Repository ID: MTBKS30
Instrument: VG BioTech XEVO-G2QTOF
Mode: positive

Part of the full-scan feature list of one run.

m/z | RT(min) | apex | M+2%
234.965 | 12.23 | 6.5e2 | -
289.143 | 12.25 | 9.7e2 | -
104.111 | 12.25 | 7.0e2 | -
335.198 | 12.28 | 6.3e2 | -
245.116 | 12.28 | 1.3e3 | -
224.168 | 12.31 | 6.5e2 | -
245.117 | 12.32 | 1.2e3 | -
234.965 | 12.35 | 6.5e2 | -
171.152 | 12.39 | 7.4e2 | -
245.116 | 12.39 | 1.5e3 | -
130.160 | 12.40 | 7.4e2 | -
85.077 | 12.40 | 2.1e3 | -
234.965 | 12.41 | 6.7e2 | -
153.139 | 12.42 | 8.1e2 | -
525.227 | 12.42 | 2.4e3 | -
349.180 | 12.43 | 6.5e2 | -
525.237 | 12.46 | 1.1e3 | -
224.166 | 12.46 | 7.0e2 | -
558.098 | 12.46 | 7.4e2 | -
559.093 | 12.46 | 7.4e2 | -
536.168 | 12.48 | 7.1e2 | -
557.096 | 12.49 | 1.7e3 | -
85.078 | 12.49 | 1.8e3 | -
335.199 | 12.51 | 6.5e2 | -
234.966 | 12.51 | 7.0e2 | -
245.117 | 12.52 | 1.3e3 | -
101.072 | 12.52 | 2.3e3 | -
171.151 | 12.52 | 8.4e2 | -
245.113 | 12.53 | 1.2e3 | -
354.410 | 12.54 | 8.5e2 | -
526.230 | 12.54 | 6.8e2 | -
525.226 | 12.56 | 2.0e3 | -
146.981 | 12.57 | 1.9e3 | -
245.116 | 12.58 | 1.3e3 | -
525.228 | 12.59 | 2.0e3 | -
130.160 | 12.59 | 1.0e3 | -
289.144 | 12.60 | 7.1e2 | -
289.140 | 12.60 | 7.7e2 | -
254.154 | 12.61 | 7.9e2 | -
153.139 | 12.61 | 1.2e3 | -
224.166 | 12.61 | 9.3e2 | -
234.964 | 12.62 | 6.4e2 | -
112.088 | 12.62 | 7.1e2 | -
104.108 | 12.64 | 1.7e3 | -
526.231 | 12.64 | 6.5e2 | -
234.967 | 12.66 | 7.1e2 | -
236.964 | 12.69 | 6.3e2 | -
111.093 | 12.69 | 7.1e2 | -
289.142 | 12.70 | 7.3e2 | -
349.181 | 12.70 | 6.9e2 | -
171.150 | 12.71 | 6.9e2 | -
234.964 | 12.72 | 7.1e2 | -
289.142 | 12.74 | 7.7e2 | -
245.116 | 12.74 | 1.3e3 | -
525.225 | 12.75 | 1.9e3 | -
124.088 | 12.76 | 6.5e2 | -
526.229 | 12.77 | 7.4e2 | -
284.913 | 12.77 | 1.1e3 | -
805.339 | 12.77 | 1.0e3 | -
188.979 | 12.77 | 2.2e3 | -
441.114 | 12.77 | 1.2e3 | -
313.906 | 12.77 | 1.1e3 | -
144.988 | 12.77 | 9.7e2 | -
145.955 | 12.78 | 1.9e3 | -
121.066 | 12.78 | 1.7e3 | -
94.046 | 12.78 | 1.5e3 | -
455.137 | 12.78 | 1.4e3 | -
135.081 | 12.78 | 1.3e3 | -
142.089 | 12.78 | 1.2e3 | -
116.071 | 12.78 | 1.2e3 | -
158.083 | 12.78 | 7.4e2 | -
138.056 | 12.78 | 1.3e3 | -
302.066 | 12.78 | 1.3e3 | -
147.076 | 12.78 | 1.2e3 | -
249.123 | 12.78 | 6.8e2 | -
176.011 | 12.78 | 1.1e3 | -
354.933 | 12.78 | 1.4e3 | -
445.046 | 12.79 | 1.3e3 | -
178.991 | 12.79 | 1.3e3 | -
343.924 | 12.79 | 9.2e2 | -
220.539 | 12.79 | 8.1e2 | -
382.930 | 12.79 | 6.8e2 | -
137.965 | 12.79 | 6.7e2 | -
148.061 | 12.79 | 1.5e3 | -
302.899 | 12.79 | 9.5e2 | -
445.052 | 12.79 | 9.1e2 | -
160.026 | 12.79 | 8.2e2 | -
309.010 | 12.79 | 6.8e2 | -
152.037 | 12.79 | 6.3e2 | -
163.040 | 12.79 | 1.3e3 | -
147.078 | 12.79 | 1.3e3 | -
176.969 | 12.79 | 7.8e2 | -
153.035 | 12.79 | 7.5e2 | -
195.993 | 12.79 | 1.4e3 | -
143.983 | 12.79 | 9.3e2 | -
109.522 | 12.79 | 9.1e2 | -
236.994 | 12.79 | 8.0e2 | -
110.007 | 12.79 | 6.8e2 | -
181.989 | 12.79 | 1.4e3 | -
141.960 | 12.79 | 1.3e3 | -
